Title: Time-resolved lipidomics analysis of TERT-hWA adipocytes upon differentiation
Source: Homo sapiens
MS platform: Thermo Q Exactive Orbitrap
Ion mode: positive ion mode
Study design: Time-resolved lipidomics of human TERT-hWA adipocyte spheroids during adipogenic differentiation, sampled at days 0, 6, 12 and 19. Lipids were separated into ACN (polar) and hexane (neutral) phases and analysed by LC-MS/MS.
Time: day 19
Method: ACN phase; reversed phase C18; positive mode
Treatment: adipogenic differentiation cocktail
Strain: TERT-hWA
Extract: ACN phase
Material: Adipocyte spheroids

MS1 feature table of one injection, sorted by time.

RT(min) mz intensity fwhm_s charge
10.10 549.4880 1.3e5 11 -
10.10 906.6044 1.3e5 11 -
10.10 784.4851 1.1e5 14 -
10.10 1006.4188 7.6e4 11 -
10.10 549.4674 7.3e4 11 -
10.10 792.5497 5.9e4 16 -
10.10 352.2333 5.4e4 113 -
10.10 251.2006 4.4e4 380 -
10.10 379.2522 3.9e4 43 -
10.15 722.5575 1.0e5 11 -
10.15 700.5716 8.9e4 11 -
10.15 290.1599 5.0e4 62 -
10.19 283.1905 4.3e4 158 -
10.19 251.1269 4.3e4 43 -
10.19 360.3109 3.9e4 27 -
10.24 284.1862 4.7e4 27 -
10.24 312.2530 4.1e4 19 -
10.24 373.0694 3.9e4 11 -
10.28 828.8119 5.8e4 22 -
10.28 494.8295 5.7e4 27 -
10.28 350.2178 5.2e4 309 -
10.28 442.3019 5.0e4 22 -
10.28 573.8503 4.7e4 19 -
10.28 562.8176 4.6e4 11 -
10.28 640.8332 4.5e4 24 -
10.28 710.5937 4.2e4 11 -
10.28 448.3503 4.2e4 19 -
10.28 300.1806 4.1e4 38 -
10.28 380.2797 3.8e4 27 -
10.28 553.1974 3.8e4 24 -
10.28 399.1780 3.7e4 27 -
10.33 685.5516 1.2e5 68 -
10.33 394.3013 5.6e4 41 -
10.33 548.8288 5.4e4 14 -
10.33 505.8631 5.4e4 30 -
10.33 299.1470 4.4e4 49 -
10.33 414.3132 4.4e4 16 -
10.33 411.1721 4.3e4 19 -
10.33 616.8169 4.1e4 11 -
10.33 348.2382 4.0e4 14 -
10.33 274.8814 3.9e4 19 -
10.33 328.2484 3.6e4 161 -
10.37 331.2231 4.7e4 43 -
10.42 778.0721 9.5e4 14 -
10.42 499.9056 5.7e4 22 -
10.42 283.1521 4.7e4 35 -
10.42 258.1702 4.5e4 30 -
10.46 754.0731 1.8e5 16 -
10.46 706.5916 1.8e5 22 -
10.46 877.5763 1.2e5 27 2
10.46 698.5141 1.0e5 16 -
10.46 912.0700 8.9e4 11 -
10.46 727.5700 6.8e4 14 -
10.46 349.0604 6.1e4 203 -
10.46 557.4456 5.7e4 62 -
10.46 455.3141 5.5e4 24 -
10.46 286.2744 5.5e4 254 -
10.46 773.2198 5.5e4 11 -
10.46 327.1784 5.3e4 16 -
10.46 293.1962 5.2e4 361 -
10.46 651.8662 4.7e4 22 -
10.46 306.1914 4.6e4 30 -
10.46 257.1366 4.0e4 16 -
10.51 775.0943 1.9e5 16 -
10.51 736.6058 1.7e5 19 1
10.51 842.5780 1.6e5 22 -
10.51 901.5429 1.4e5 24 -
10.51 1047.5489 1.2e5 27 1
10.51 969.5303 1.1e5 22 -
10.51 531.4412 9.1e4 38 -
10.51 1037.5206 7.6e4 16 -
10.51 739.2278 7.5e4 22 -
10.51 734.2181 5.9e4 19 -
10.51 306.2429 5.6e4 468 -
10.51 253.2162 5.4e4 127 -
10.51 562.5420 5.1e4 16 -
10.51 705.2376 4.6e4 16 -
10.51 316.1755 4.2e4 35 -
10.51 271.2269 4.1e4 43 -
10.51 336.2381 4.1e4 33 -
10.51 283.2263 3.7e4 22 -
10.55 1151.8978 1.5e5 11 2
10.55 810.0887 1.4e5 14 -
10.55 753.3771 9.3e4 27 -
10.55 859.5613 9.0e4 16 -
10.55 490.4263 8.9e4 16 -
10.55 775.5214 8.8e4 22 -
10.55 873.5674 7.9e4 22 -
10.55 764.5611 7.7e4 14 -
10.55 721.5563 7.4e4 30 -
10.55 775.5358 6.9e4 16 -
10.55 332.9157 3.6e4 27 -
10.60 766.5370 1.7e5 19 -
10.60 513.3711 1.4e5 14 -
10.60 753.4837 8.5e4 22 -
10.60 1115.5322 8.3e4 16 -
10.60 420.2599 5.5e4 30 -
10.64 895.5479 1.1e5 19 -
10.64 492.4424 9.1e4 22 -
10.64 739.5484 7.1e4 27 -
10.64 959.4998 4.6e4 14 -
10.64 918.5286 4.0e4 16 -
10.64 286.2016 3.9e4 27 -
10.69 603.4398 1.7e5 11 -
10.69 556.4940 1.6e5 19 -
10.69 774.2546 1.5e5 11 1
10.69 744.4937 1.5e5 16 -
10.69 720.5540 1.4e5 30 -
10.69 710.5608 1.2e5 14 -
10.69 717.5918 9.3e4 27 -
10.69 553.4226 8.4e4 46 -
10.69 812.4776 7.1e4 11 -
10.69 576.5002 6.2e4 30 -
10.69 278.2692 4.3e4 30 -
10.69 271.1531 3.5e4 22 -
10.73 610.5404 1.1e5 11 -
10.73 547.4715 7.1e4 11 -
10.73 812.5415 6.6e4 14 -
10.73 360.3109 5.2e4 11 -
10.73 415.1862 4.5e4 110 -
10.78 786.4633 1.8e5 16 1
10.78 854.4507 1.1e5 14 -
10.78 452.2778 8.2e4 14 -
10.78 572.4893 8.2e4 14 -
10.78 388.2545 4.5e4 38 -
10.82 721.5081 1.8e5 14 -
10.82 745.4951 1.6e5 19 1
10.82 796.5270 1.5e5 11 -
10.82 777.5685 1.2e5 11 -
10.82 557.4972 7.8e4 14 -
10.82 794.6073 7.6e4 30 -
10.82 462.1470 6.0e4 73 -
10.82 767.6277 5.7e4 22 -
10.82 776.4344 5.6e4 11 -
10.87 680.4199 1.6e5 16 -
10.87 753.4236 1.4e5 11 1
10.87 824.5245 1.1e5 14 -
10.87 580.4949 8.0e4 14 -
10.87 377.3264 4.4e4 57 -
10.91 585.4498 1.1e5 16 1
10.91 489.3948 7.3e4 14 -
10.96 608.5260 1.0e5 30 -
10.96 303.2897 4.0e4 27 -
11.01 730.5756 1.0e5 46 1
11.01 740.5575 8.6e4 38 -
11.01 251.1641 4.6e4 81 -
11.01 301.9004 4.2e4 24 -
11.01 684.8043 4.2e4 19 -
11.01 400.9037 4.1e4 16 -
11.01 719.8540 3.7e4 16 -
11.05 906.8269 5.2e4 16 -
11.05 613.4812 4.5e4 11 -
11.05 281.1652 4.4e4 35 -
11.05 514.8762 4.2e4 33 -
11.05 283.2261 3.4e4 11 -
11.10 252.2173 6.1e4 528 -
11.10 641.8380 5.1e4 22 -
11.10 399.1784 4.6e4 22 -
11.10 567.8931 4.5e4 22 -
11.10 310.9131 4.1e4 19 -
11.10 300.1809 3.8e4 35 -
11.10 373.1397 3.8e4 22 -
11.14 896.7975 5.3e4 27 -
11.14 513.3717 5.0e4 24 -
11.14 450.3584 4.7e4 19 -
11.14 286.2017 4.6e4 16 -
11.14 630.8053 4.3e4 19 -
11.14 269.0746 4.1e4 19 -
11.14 360.3112 4.1e4 51 -
11.14 455.3141 3.9e4 22 -
11.19 1073.3103 9.1e4 11 1
11.19 385.2355 4.3e4 24 -
11.19 332.9160 4.0e4 22 -
11.23 518.5154 7.5e4 21 -
11.23 480.3540 4.6e4 22 -
11.23 384.3475 4.1e4 22 -
11.23 762.8210 4.1e4 16 -
11.28 560.4717 1.3e5 13 -
11.28 768.5897 8.8e4 67 -
11.28 553.3699 7.1e4 11 -
11.28 576.5566 5.7e4 16 -
11.28 798.5980 4.9e4 13 -
11.28 326.2689 4.1e4 40 -
11.28 257.1365 3.9e4 22 -
11.28 381.1889 3.7e4 24 -
11.32 538.5202 1.9e5 13 1
11.32 766.5356 1.3e5 19 1
11.32 760.6786 1.1e5 27 -
11.32 624.5204 9.6e4 19 -
11.32 629.4764 8.4e4 13 -
11.32 876.5693 7.2e4 27 -
11.37 771.5742 1.2e5 21 2
11.37 779.0811 9.3e4 19 2
11.37 986.5301 8.1e4 32 1
11.37 867.5471 7.2e4 24 -
11.37 1054.5191 5.7e4 24 -
11.41 840.5261 1.4e5 27 1
11.41 760.4934 1.3e5 27 -
11.41 832.5836 7.7e4 21 -
11.41 727.5476 5.8e4 35 -
11.41 908.5146 5.6e4 13 -
11.41 760.4732 5.1e4 21 -
11.41 304.2123 5.1e4 467 -
11.41 452.3375 4.0e4 19 -
11.41 297.1313 3.8e4 27 -
11.45 830.4906 1.7e5 19 1
11.45 898.4781 1.2e5 16 -
11.45 966.4667 6.9e4 16 -
11.45 858.5987 6.8e4 13 -
11.45 820.4619 5.4e4 11 -
11.45 824.5356 5.2e4 16 -
11.45 546.3436 4.9e4 30 -
11.45 258.2069 4.5e4 80 -
11.45 431.2377 4.4e4 24 -
11.45 422.3850 3.8e4 16 -
11.50 812.5189 1.1e5 16 -
11.50 794.5693 6.8e4 19 1
11.50 286.2745 4.2e4 97 -
11.50 295.1157 4.2e4 21 -
11.50 420.2603 4.2e4 62 -
11.50 276.1810 3.8e4 19 -
11.54 692.5226 5.6e4 11 -
11.54 271.2272 4.8e4 169 -
11.54 560.4245 4.4e4 21 -
11.54 455.3142 3.7e4 13 -
11.54 448.3506 3.6e4 13 -
11.59 513.3720 5.4e4 86 -
11.59 643.4916 5.1e4 11 -
11.59 327.3818 4.4e4 29 -
11.59 480.3537 4.4e4 27 -
11.59 330.1704 4.2e4 11 -
11.59 390.2492 3.9e4 54 -
11.59 309.1678 3.9e4 70 -
11.68 311.1850 3.9e4 11 -
11.72 752.5608 1.4e5 16 -
11.72 283.1155 3.7e4 32 -
11.72 336.2385 3.7e4 27 -
11.86 748.5859 7.2e4 48 -
11.86 334.2228 6.7e4 616 -
11.86 326.2542 3.9e4 22 -
11.90 568.5788 1.9e5 13 1
11.90 610.6256 1.9e5 16 1
11.90 1096.0473 1.6e5 11 -
11.90 596.6102 1.0e5 13 -
11.90 949.7953 1.0e5 11 -
11.90 708.8210 4.7e4 255 -
11.90 400.2335 4.2e4 54 -
11.90 273.1391 3.9e4 19 -
11.95 453.3261 1.1e5 1901 -
11.95 800.6172 5.5e4 40 -
11.95 257.1000 4.1e4 67 -
11.95 698.7933 3.9e4 35 -
11.99 712.2353 1.7e5 13 1
11.99 532.5312 7.8e4 21 -
11.99 468.8907 4.6e4 35 -
12.04 772.5239 7.5e4 13 -
12.04 300.2539 4.1e4 30 -
12.04 776.8070 3.5e4 21 -
12.08 750.5384 1.1e5 16 -
12.08 318.2280 5.5e4 850 -
12.08 404.2648 3.9e4 43 -
12.12 631.4711 9.8e4 13 -
12.12 305.2529 3.5e4 19 -
12.17 474.4892 7.3e4 19 -
12.17 332.9998 3.4e4 32 -
12.21 563.4660 1.9e5 13 -
12.21 814.4965 1.1e5 16 -
12.21 549.4883 9.7e4 11 -
12.21 766.5748 7.4e4 40 -
12.21 882.4835 6.9e4 16 -
12.21 753.5625 6.6e4 11 -
12.21 284.1863 4.2e4 62 -
12.26 679.4321 1.8e5 13 1
12.26 724.4908 1.0e5 11 -
12.26 367.1735 4.3e4 56 -
12.26 311.1845 4.0e4 27 -
12.26 360.3115 3.8e4 13 -
12.30 772.6220 1.3e5 40 1
12.30 360.2377 3.9e4 21 -
12.30 326.2545 3.7e4 38 -
12.30 322.2957 3.3e4 24 -
12.35 641.5131 1.4e5 13 1
12.35 636.5579 1.0e5 13 -
12.35 504.8601 9.6e4 357 -
12.35 373.1398 4.9e4 67 -
12.39 838.6334 6.0e4 30 -
12.39 630.8058 4.5e4 153 -
12.39 366.2646 4.3e4 27 -
12.39 536.8038 3.3e4 24 -
12.44 309.2841 3.6e4 16 -
12.44 277.1422 3.5e4 30 -
12.48 768.5890 4.4e4 24 -
12.48 300.2540 4.1e4 19 -
12.48 373.0702 3.9e4 19 -
12.53 317.1363 4.1e4 59 -
12.53 717.5637 4.0e4 11 -
12.53 335.1752 3.6e4 21 -
12.57 770.5705 1.0e5 22 -
12.57 640.8351 5.9e4 311 -
12.57 359.2544 5.0e4 183 -
12.57 431.2387 4.1e4 59 -
12.57 400.8284 3.9e4 24 -
12.57 332.0061 3.7e4 27 -
12.57 384.3479 3.6e4 16 -
12.57 427.8474 3.4e4 49 -
12.62 814.6329 1.3e5 62 1
12.62 260.1943 4.2e4 21 -
12.62 276.8789 3.8e4 24 -
12.62 470.8129 3.8e4 43 -
12.62 297.1686 3.6e4 49 -
12.66 673.4818 1.7e5 13 -
12.66 680.5839 1.6e5 13 -
12.66 402.8253 3.5e4 30 -
12.71 786.6575 9.0e4 65 -
12.71 300.1811 4.8e4 129 -
12.75 284.9939 3.7e4 40 -
12.79 720.5913 8.7e4 41 -
12.79 269.0747 5.7e4 97 -
12.79 302.2332 3.4e4 38 -
12.84 647.4661 1.6e5 22 1
12.84 654.5676 1.4e5 24 1
12.84 342.3008 4.6e4 78 -
12.84 406.3298 4.0e4 75 -
12.89 768.5532 8.7e4 16 -
12.89 415.1862 4.4e4 59 -
12.93 488.5045 7.6e4 24 -
12.93 717.5643 4.2e4 11 -
12.93 480.1586 3.9e4 24 -
12.97 343.1736 4.1e4 51 -
13.02 572.8481 8.0e4 384 -
13.02 258.2069 4.4e4 14 -
13.02 271.1896 4.3e4 67 -
13.02 489.8772 4.1e4 27 -
13.07 776.8063 3.8e4 46 -
13.11 785.6545 1.8e5 59 -
13.11 590.5526 6.5e4 11 -
13.11 760.6385 5.9e4 38 -
13.11 389.3466 4.5e4 132 -
13.11 476.9057 4.1e4 129 -
13.11 257.0999 4.0e4 19 -
13.11 399.3085 4.0e4 41 -
13.16 419.3526 1.2e5 19 -
13.16 492.4421 6.1e4 11 -
13.16 562.8185 5.8e4 266 -
13.16 390.2493 3.9e4 38 -
13.16 326.2544 3.9e4 29 -
13.20 943.7375 9.8e4 24 1
13.20 541.4514 4.7e4 148 -
13.20 830.8095 4.5e4 38 -
13.20 332.9996 4.4e4 67 -
13.20 344.0351 4.1e4 80 -
13.25 759.6390 1.3e5 38 -
13.25 786.2542 1.0e5 11 -
13.25 326.2690 4.1e4 75 -
13.25 375.0670 3.5e4 19 -
13.29 536.8039 4.1e4 30 -
13.29 448.3506 3.4e4 24 -
13.34 756.5910 6.7e4 19 -
13.38 494.8305 7.0e4 290 -
13.43 800.6735 5.5e4 35 -
13.43 456.2306 5.2e4 623 -
13.43 672.5264 4.2e4 19 -
13.43 332.0060 4.0e4 32 -
13.47 635.8803 4.5e4 62 -
13.51 638.6571 1.4e5 21 1
13.51 652.6727 1.4e5 16 1
13.51 596.6101 1.0e5 19 -
13.51 624.6416 6.3e4 19 -
13.51 311.1845 4.3e4 16 -
13.51 470.8128 3.6e4 35 -
13.51 536.8787 3.5e4 24 -
13.56 799.6704 9.7e4 53 -
13.56 462.1474 5.9e4 172 -
13.56 468.8158 4.2e4 45 -
13.60 633.4863 1.2e5 13 -
13.65 752.5578 7.9e4 13 -
13.65 276.2174 4.6e4 193 -
13.69 330.1703 4.5e4 48 -
13.74 586.5419 8.3e4 13 -
13.74 283.1756 4.1e4 37 -
13.74 309.2838 3.9e4 37 -
13.78 772.6222 7.0e4 61 -
13.78 377.3270 4.3e4 16 -
13.78 415.1859 3.7e4 24 -
13.83 727.2883 1.5e5 13 1
13.83 802.6335 4.0e4 19 -
13.83 276.8788 3.9e4 19 -
13.83 316.2487 3.6e4 29 -
13.87 305.2521 4.3e4 45 -
13.87 295.9430 3.5e4 27 -
13.91 276.1810 4.6e4 123 -
13.91 820.7791 4.2e4 93 -
13.96 406.2444 3.3e4 16 -
14.00 701.5125 5.7e4 19 -
14.00 257.1000 4.1e4 13 -
14.05 685.5383 1.6e5 27 1
14.05 286.2745 4.1e4 40 -
14.09 797.6279 9.6e4 24 1
14.09 810.6830 9.2e4 13 -
14.09 832.6655 8.5e4 11 -
